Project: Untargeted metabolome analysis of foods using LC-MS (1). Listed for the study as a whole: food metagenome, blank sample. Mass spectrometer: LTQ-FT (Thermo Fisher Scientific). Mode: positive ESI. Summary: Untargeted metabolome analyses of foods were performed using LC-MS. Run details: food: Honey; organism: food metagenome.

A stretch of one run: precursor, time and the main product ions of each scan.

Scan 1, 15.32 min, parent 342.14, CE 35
{144.8484, 3}, {162.9740, 7}, {271.1758, 6}, {288.8764, 41}, {307.0585, 6}, {324.3813, 17}, {325.0741, 100}

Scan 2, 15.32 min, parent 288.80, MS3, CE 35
{122.9078, 7}, {126.9326, 12}, {145.1379, 8}, {153.1180, 3}, {157.1893, 8}, {162.9924, 6}, {165.0584, 4}, {181.1910, 13}, {183.2600, 9}, {194.6004, 4}, {203.0406, 7}, {211.1415, 10}, {224.7482, 10}, {228.8330, 20}, {235.0639, 11}, {240.9775, 17}, {243.1262, 16}, {253.0003, 100}, {271.0710, 95}

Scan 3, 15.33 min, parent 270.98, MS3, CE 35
{94.8557, 3}, {97.0769, 22}, {109.0417, 6}, {126.9059, 28}, {141.5948, 5}, {145.0093, 15}, {163.2271, 5}, {165.1082, 3}, {168.9361, 7}, {173.0412, 7}, {181.0737, 12}, {185.0699, 7}, {187.0309, 8}, {189.1774, 20}, {193.1775, 15}, {207.2227, 4}, {213.3632, 5}, {222.9930, 6}, {225.0292, 10}, {235.0051, 68}, {241.1381, 73}, {253.0636, 100}

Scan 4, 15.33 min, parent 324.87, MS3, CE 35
{144.6479, 29}, {165.2561, 11}, {258.6902, 46}, {276.7584, 27}, {289.1084, 100}

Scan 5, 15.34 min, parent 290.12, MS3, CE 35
{146.0368, 8}, {150.0028, 12}, {166.3087, 4}, {207.9082, 8}, {215.8648, 14}, {224.2413, 5}, {243.8800, 34}, {260.3299, 9}, {272.2489, 100}

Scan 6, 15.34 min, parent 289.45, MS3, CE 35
{200.1984, 10}, {215.0730, 100}, {254.1791, 46}, {270.8125, 21}

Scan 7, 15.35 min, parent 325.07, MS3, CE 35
{162.8029, 15}, {216.6474, 100}

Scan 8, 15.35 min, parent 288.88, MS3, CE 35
{96.6378, 100}, {223.2415, 30}, {271.4153, 44}

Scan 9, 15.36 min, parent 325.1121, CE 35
{126.9971, 4}, {144.8201, 7}, {162.8788, 12}, {216.8602, 3}, {252.9361, 6}, {259.1306, 6}, {271.0277, 23}, {288.8222, 100}, {306.8897, 15}

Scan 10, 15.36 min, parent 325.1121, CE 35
{162.9062, 9}, {163.9284, 5}, {254.0961, 5}, {259.7846, 13}, {269.2429, 8}, {271.9554, 28}, {289.3298, 23}, {290.0561, 100}, {308.0716, 18}

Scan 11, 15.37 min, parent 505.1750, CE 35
{194.1041, 6}, {199.1493, 8}, {217.0773, 6}, {297.3086, 3}, {324.8015, 46}, {326.1115, 20}, {343.3135, 14}, {352.2912, 8}, {360.0605, 11}, {361.8514, 11}, {371.3630, 15}, {413.4461, 26}, {415.2918, 12}, {425.3555, 22}, {451.4108, 22}, {458.9695, 7}, {460.7608, 4}, {463.4309, 21}, {469.0093, 26}, {473.4476, 11}, {475.0572, 14}, {477.2002, 7}, {486.7514, 100}, {487.4545, 30}, {496.4449, 21}

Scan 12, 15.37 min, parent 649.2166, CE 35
{252.9671, 8}, {271.0731, 6}, {289.3466, 5}, {325.0041, 100}, {325.7979, 4}, {397.1307, 5}, {469.1528, 4}, {486.9139, 22}, {558.4206, 3}, {630.7989, 18}, {631.4201, 6}

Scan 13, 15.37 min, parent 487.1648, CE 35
{182.0304, 5}, {237.7931, 6}, {271.8123, 7}, {280.0329, 5}, {288.7152, 12}, {289.8282, 22}, {307.3469, 15}, {315.2523, 9}, {324.9110, 71}, {325.9478, 100}, {328.1450, 6}, {357.1887, 4}, {379.0872, 12}, {380.3167, 5}, {405.0587, 4}, {408.2526, 8}, {410.2054, 4}, {452.3789, 18}, {459.0654, 5}, {469.1651, 14}, {470.3268, 12}

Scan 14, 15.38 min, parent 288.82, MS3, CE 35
{96.7526, 4}, {152.9700, 4}, {186.9147, 4}, {196.7284, 4}, {203.0091, 13}, {210.9912, 5}, {222.7465, 10}, {223.5260, 4}, {225.2447, 4}, {226.9507, 5}, {229.1336, 17}, {241.0509, 4}, {243.1674, 5}, {252.1316, 4}, {253.2143, 31}, {271.0995, 100}

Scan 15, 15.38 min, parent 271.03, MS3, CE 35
{94.8805, 4}, {97.0148, 8}, {98.8452, 5}, {111.0081, 8}, {115.0959, 8}, {123.0169, 12}, {126.8783, 24}, {135.0603, 9}, {144.8506, 21}, {148.9263, 4}, {150.9655, 13}, {153.0955, 6}, {173.0719, 12}, {180.7946, 13}, {189.1787, 26}, {193.0988, 35}, {207.1852, 13}, {210.8603, 7}, {217.0861, 8}, {223.2235, 5}, {225.1042, 7}, {229.1382, 5}, {235.1684, 41}, {241.0908, 100}, {252.9697, 98}

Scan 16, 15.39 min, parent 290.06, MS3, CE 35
{126.9613, 37}, {146.0687, 11}, {152.3121, 22}, {166.9861, 16}, {173.6526, 7}, {188.1309, 4}, {208.0124, 19}, {211.2154, 17}, {212.4013, 15}, {226.3066, 23}, {242.1332, 11}, {243.6241, 8}, {254.0523, 58}, {262.0225, 4}, {272.0142, 100}

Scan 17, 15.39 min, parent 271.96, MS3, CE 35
{99.9492, 12}, {136.0505, 18}, {140.7836, 18}, {146.2119, 10}, {150.9242, 20}, {163.9535, 19}, {166.0776, 51}, {176.9170, 9}, {178.1604, 10}, {181.2632, 6}, {207.9776, 22}, {217.9208, 12}, {224.2081, 32}, {236.2115, 11}, {241.1376, 34}, {241.9902, 100}, {253.9771, 99}

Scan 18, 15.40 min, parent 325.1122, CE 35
{144.9317, 3}, {162.8723, 7}, {163.9592, 6}, {217.9200, 3}, {253.9026, 5}, {259.0457, 4}, {259.9106, 14}, {269.2364, 4}, {271.9598, 21}, {289.8123, 100}, {308.0094, 15}

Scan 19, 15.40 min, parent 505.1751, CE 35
{211.0294, 6}, {229.2027, 3}, {288.9883, 3}, {325.0604, 100}, {326.2139, 36}, {342.8936, 4}, {346.9857, 5}, {379.3078, 11}, {381.0262, 6}, {415.0260, 5}, {433.3975, 6}, {449.5088, 3}, {450.9997, 11}, {458.4212, 7}, {459.3349, 4}, {463.4158, 16}, {479.9026, 30}, {485.8949, 29}, {486.8709, 79}

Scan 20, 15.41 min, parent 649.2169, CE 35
{193.2407, 3}, {217.0903, 5}, {241.0036, 6}, {253.0258, 5}, {259.0856, 5}, {271.0843, 6}, {288.9291, 29}, {306.9122, 5}, {324.3886, 12}, {325.0193, 100}, {450.8364, 4}, {469.4104, 5}, {486.8226, 6}, {505.3093, 5}, {631.5078, 4}

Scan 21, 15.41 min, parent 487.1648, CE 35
{162.8717, 4}, {164.8919, 6}, {218.0128, 4}, {220.1318, 5}, {223.1674, 6}, {259.9371, 6}, {272.2510, 11}, {288.6994, 13}, {289.7340, 23}, {308.3482, 10}, {324.9802, 45}, {325.9336, 100}, {344.8533, 4}, {398.3207, 6}, {424.3752, 3}, {434.3632, 4}, {451.1324, 4}, {452.1358, 6}, {470.1295, 15}

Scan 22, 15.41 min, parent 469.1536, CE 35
{132.1122, 25}, {185.9305, 15}, {208.8449, 21}, {274.3195, 25}, {277.0306, 29}, {281.1133, 14}, {289.1581, 63}, {307.0020, 71}, {324.8138, 23}, {326.1528, 5}, {349.3057, 6}, {351.1763, 5}, {367.3870, 21}, {369.3274, 34}, {405.0749, 30}, {415.0624, 19}, {432.9709, 6}, {441.3810, 14}, {451.1682, 100}, {460.1375, 21}

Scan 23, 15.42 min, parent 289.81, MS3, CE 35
{97.9618, 22}, {110.9110, 8}, {127.0848, 14}, {127.9069, 6}, {136.1003, 8}, {172.8161, 20}, {254.0319, 100}, {271.9417, 92}

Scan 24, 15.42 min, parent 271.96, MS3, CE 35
{96.4180, 34}, {97.9109, 11}, {109.0307, 23}, {121.1477, 19}, {126.8860, 21}, {128.2390, 13}, {140.9455, 30}, {141.8050, 43}, {144.9190, 8}, {176.7998, 60}, {181.1044, 20}, {190.2044, 100}, {193.8552, 66}, {226.1540, 6}, {236.1453, 17}, {242.0746, 26}, {244.3596, 21}, {253.7419, 65}

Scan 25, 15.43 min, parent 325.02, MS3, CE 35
{96.7187, 26}, {108.7517, 13}, {135.0253, 16}, {145.0914, 19}, {229.0902, 22}, {258.7978, 26}, {271.1833, 100}, {286.6721, 39}, {288.9177, 90}

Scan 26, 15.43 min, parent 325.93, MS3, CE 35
{289.9341, 100}

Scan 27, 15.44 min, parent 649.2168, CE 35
{241.1996, 4}, {253.2366, 4}, {279.0055, 6}, {288.1058, 10}, {288.9550, 33}, {324.9894, 100}, {486.4916, 9}, {487.1472, 3}, {559.5211, 4}, {612.8165, 14}

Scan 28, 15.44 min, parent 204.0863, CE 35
{95.8850, 14}, {113.9643, 61}, {125.9294, 27}, {127.0553, 3}, {138.0059, 26}, {143.9372, 14}, {145.0305, 6}, {150.0108, 9}, {155.9750, 20}, {167.9083, 100}, {186.0181, 47}

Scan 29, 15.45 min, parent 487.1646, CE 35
{145.1090, 4}, {182.1266, 7}, {207.0621, 4}, {239.2028, 3}, {241.8856, 4}, {252.9847, 8}, {272.1732, 7}, {287.7272, 3}, {288.9208, 5}, {290.2463, 21}, {301.1675, 5}, {307.6980, 14}, {324.8938, 69}, {325.9819, 100}, {344.2910, 7}, {386.2543, 5}, {444.6732, 3}, {452.3224, 4}, {453.1819, 3}, {469.9580, 40}

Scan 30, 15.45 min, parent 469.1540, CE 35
{194.8189, 5}, {198.7904, 4}, {240.1773, 5}, {241.0673, 5}, {252.8844, 19}, {274.2728, 10}, {281.8421, 4}, {289.0427, 25}, {307.2903, 37}, {324.9029, 33}, {330.9301, 4}, {342.2106, 5}, {342.9422, 5}, {345.2215, 10}, {355.2562, 5}, {381.1861, 10}, {383.0596, 5}, {385.1151, 13}, {391.1147, 5}, {398.2101, 6}, {409.1162, 6}, {415.3082, 16}, {433.0269, 42}, {438.8042, 4}, {441.3156, 13}, {441.9308, 17}, {451.2177, 100}, {452.3987, 6}
